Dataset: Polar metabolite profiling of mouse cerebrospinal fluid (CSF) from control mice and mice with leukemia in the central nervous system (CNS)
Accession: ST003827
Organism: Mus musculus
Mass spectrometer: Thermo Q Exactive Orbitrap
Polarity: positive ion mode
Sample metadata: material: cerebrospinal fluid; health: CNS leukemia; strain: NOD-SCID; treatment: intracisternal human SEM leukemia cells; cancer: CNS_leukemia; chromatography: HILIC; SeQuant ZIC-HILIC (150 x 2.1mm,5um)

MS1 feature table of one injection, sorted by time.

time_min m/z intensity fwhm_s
9.07 364.123 9.6e5 55
9.07 321.128 9.2e5 41
9.07 293.086 8.3e5 27
9.07 198.076 7.4e5 71
9.07 286.091 6.1e5 21
9.07 376.087 6.0e5 8
9.07 329.097 6.0e5 11
9.07 263.123 6.0e5 13
9.07 224.083 5.9e5 489
9.07 345.091 5.9e5 10
9.07 122.087 5.8e5 14
9.07 319.063 5.7e5 14
9.07 177.095 5.7e5 81
9.07 333.128 5.6e5 17
9.07 326.107 5.3e5 8
9.07 259.128 5.1e5 8
9.07 258.080 4.9e5 13
9.07 269.076 4.7e5 8
9.07 299.087 4.5e5 14
9.07 282.081 4.5e5 14
9.07 388.086 3.7e5 32
9.07 242.113 3.5e5 11
9.07 180.065 3.5e5 19
9.07 97.028 3.3e5 19
9.07 315.118 3.2e5 13
9.10 200.055 1.4e6 13
9.10 198.097 1.1e6 33
9.10 316.063 5.8e5 10
9.10 267.118 5.2e5 19
9.10 140.034 5.1e5 17
9.13 304.149 2.2e6 11
9.13 247.128 2.2e6 10
9.13 362.228 1.4e6 13
9.13 255.097 1.3e6 27
9.13 177.087 1.2e6 22
9.13 386.145 9.9e5 24
9.13 323.094 6.4e5 16
9.13 191.139 4.5e5 11
9.13 161.092 4.2e5 38
9.13 312.128 4.1e5 6
